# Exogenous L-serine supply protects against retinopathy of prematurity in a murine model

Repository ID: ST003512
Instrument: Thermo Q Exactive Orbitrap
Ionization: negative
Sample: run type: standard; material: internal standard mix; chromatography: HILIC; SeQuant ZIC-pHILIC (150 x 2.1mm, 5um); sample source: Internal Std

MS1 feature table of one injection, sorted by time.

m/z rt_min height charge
76.9812 11.92 5.9e3 -
122.0709 11.92 5.5e3 -
122.9661 11.95 1.4e4 -
68.0129 11.95 1.4e4 -
146.0345 11.95 1.3e4 -
108.0553 11.95 1.2e4 -
125.0342 11.95 9.7e3 -
243.0986 11.95 9.4e3 -
152.0450 11.95 8.0e3 -
154.9807 11.95 6.6e3 -
138.9400 11.95 6.0e3 -
165.0766 11.97 1.2e4 -
211.0723 11.97 9.5e3 -
151.0611 11.97 8.9e3 -
239.1038 11.97 8.8e3 -
179.0559 11.97 7.8e3 -
169.0505 11.97 7.4e3 -
227.1037 11.97 6.0e3 -
136.8616 11.97 5.9e3 -
94.9623 11.99 2.4e4 -
167.9818 11.99 1.6e4 -
199.0723 12.02 6.6e3 -
94.9961 12.04 2.4e4 -
259.0212 12.04 2.3e4 -
133.0392 12.04 1.4e4 -
89.0132 12.04 1.3e4 -
161.0454 12.04 1.2e4 -
266.0116 12.04 1.2e4 -
172.9974 12.04 1.2e4 -
203.0924 12.04 1.0e4 -
106.0596 12.04 1.0e4 -
322.0433 12.04 9.7e3 -
134.0709 12.04 9.7e3 -
255.0987 12.04 7.2e3 -
119.0391 12.04 7.1e3 -
200.0563 12.04 6.9e3 -
115.0287 12.04 6.9e3 -
76.9809 12.04 6.4e3 -
185.1103 12.04 6.0e3 -
221.9199 12.04 5.5e3 -
156.9429 12.06 2.8e4 -
167.0424 12.06 1.7e4 -
277.9993 12.06 5.7e3 -
172.9157 12.09 1.5e4 -
118.9925 12.09 6.3e3 -
131.0447 12.11 2.0e4 -
404.1033 12.11 1.9e4 -
127.0499 12.11 1.4e4 -
487.1770 12.11 9.7e3 -
377.0844 12.11 9.0e3 -
113.0342 12.11 7.2e3 -
292.7660 12.11 5.8e3 -
319.0257 12.14 1.3e4 -
109.9903 12.14 5.9e3 -
363.0899 12.16 2.8e4 -
140.0087 12.16 1.5e4 -
117.9273 12.16 1.3e4 -
236.9201 12.16 9.7e3 -
195.9044 12.18 1.2e4 -
653.2833 12.18 9.4e3 -
667.2992 12.18 9.4e3 -
272.8820 12.18 7.6e3 -
681.3146 12.18 7.5e3 -
461.0665 12.18 7.0e3 -
236.9280 12.18 6.4e3 -
185.0819 12.21 1.3e4 -
161.0455 12.21 1.1e4 -
193.0339 12.21 9.6e3 -
241.0829 12.21 5.7e3 -
517.0621 12.23 1.3e4 -
236.9867 12.23 1.0e4 -
274.9051 12.23 1.0e4 -
79.9561 12.23 8.9e3 -
299.1475 12.23 8.8e3 -
95.9748 12.23 7.1e3 -
230.9031 12.23 6.5e3 -
139.9974 12.23 5.9e3 -
217.0578 12.23 5.6e3 -
485.1326 12.25 3.3e4 1
499.1482 12.25 3.2e4 1
513.1640 12.25 2.5e4 1
139.0056 12.25 2.4e4 -
327.1788 12.25 1.9e4 -
348.9107 12.25 1.7e4 -
313.8894 12.25 1.6e4 -
390.8673 12.25 1.5e4 -
256.8945 12.25 1.4e4 -
471.1168 12.25 1.3e4 -
192.9182 12.25 1.0e4 -
337.1830 12.25 7.4e3 -
323.1674 12.25 6.8e3 -
345.1292 12.25 6.7e3 -
563.1093 12.25 6.6e3 -
273.8899 12.25 6.5e3 -
224.9145 12.25 6.4e3 -
313.1741 12.25 6.2e3 -
577.1253 12.25 6.2e3 -
334.8717 12.25 5.7e3 -
223.0447 12.25 5.6e3 -
253.9226 12.27 2.6e4 1
294.8792 12.27 2.6e4 -
176.9422 12.27 2.4e4 -
196.9274 12.27 2.3e4 -
289.0318 12.27 2.0e4 -
439.0749 12.27 1.8e4 -
254.9197 12.27 1.7e4 -
435.1242 12.27 1.6e4 -
258.9488 12.27 1.6e4 -
285.0189 12.27 1.3e4 -
408.8772 12.27 1.1e4 -
214.9381 12.27 1.0e4 -
314.8867 12.27 9.6e3 -
372.8566 12.27 8.8e3 -
134.0456 12.27 7.2e3 -
174.9868 12.27 7.0e3 -
270.9337 12.27 6.4e3 -
309.1518 12.27 6.1e3 -
118.9406 12.27 5.8e3 -
591.1410 12.27 5.5e3 -
235.9119 12.30 3.1e4 -
163.0718 12.30 2.3e4 -
236.9089 12.30 2.1e4 -
246.9488 12.30 1.5e4 -
158.9426 12.30 8.7e3 -
183.0101 12.30 7.4e3 -
94.0286 12.30 6.6e3 -
298.8759 12.30 5.6e3 -
198.9819 12.32 1.8e4 -
238.9092 12.32 9.9e3 -
137.9390 12.32 9.1e3 -
117.0191 12.34 8.0e3 -
175.9450 12.37 3.6e4 -
198.9164 12.37 3.3e4 -
135.9436 12.37 2.2e4 -
402.9935 12.37 2.0e4 -
142.0396 12.37 7.1e3 -
236.9166 12.37 6.2e3 -
353.2143 12.37 5.5e3 -
156.9348 12.39 2.7e4 -
120.0189 12.39 2.2e4 -
207.0107 12.39 1.3e4 -
174.9033 12.39 6.9e3 -
80.9639 12.42 3.3e4 -
246.9668 12.42 1.6e4 -
152.9256 12.42 1.6e4 -
118.9501 12.42 1.3e4 -
476.8190 12.42 1.1e4 -
199.0611 12.42 7.4e3 -
327.1897 12.42 6.7e3 -
532.8397 12.42 6.5e3 -
196.9493 12.42 6.4e3 -
456.8445 12.42 6.3e3 -
221.9205 12.42 5.8e3 -
103.9975 12.42 5.5e3 -
168.9892 12.44 3.5e4 -
437.1754 12.44 3.0e4 1
158.9239 12.44 2.9e4 -
315.8783 12.44 2.4e4 -
454.8372 12.44 2.2e4 -
96.9507 12.44 2.0e4 -
414.8444 12.44 1.9e4 -
237.9010 12.44 1.7e4 -
78.9449 12.44 1.7e4 -
278.9484 12.44 1.5e4 -
487.1212 12.44 1.5e4 -
501.1369 12.44 1.4e4 -
256.9163 12.44 1.4e4 -
436.8261 12.44 1.2e4 -
330.8781 12.44 1.1e4 -
512.8213 12.44 1.0e4 -
515.1523 12.44 9.8e3 -
434.8120 12.44 9.4e3 -
352.8599 12.44 9.0e3 -
224.8764 12.44 8.6e3 -
352.8888 12.44 8.0e3 -
238.9056 12.44 7.9e3 -
111.0074 12.44 7.2e3 -
297.8678 12.44 7.1e3 -
326.9331 12.44 7.1e3 -
376.8342 12.44 6.3e3 -
401.0493 12.46 2.1e4 -
256.9089 12.46 2.0e4 -
316.8755 12.46 1.8e4 -
285.0717 12.46 1.4e4 -
136.9607 12.46 1.1e4 -
534.8035 12.46 1.1e4 -
185.9008 12.46 8.0e3 -
266.9569 12.46 6.7e3 -
221.7991 12.46 5.9e3 -
303.0821 12.48 3.3e4 1
412.8807 12.48 1.8e4 -
149.0076 12.48 1.2e4 -
401.0587 12.48 1.2e4 -
474.8111 12.48 1.0e4 -
436.8009 12.48 8.7e3 -
132.0382 12.48 6.5e3 -
158.0080 12.48 6.4e3 -
159.0297 12.48 6.2e3 -
450.8368 12.48 5.5e3 -
255.9116 12.51 3.6e4 -
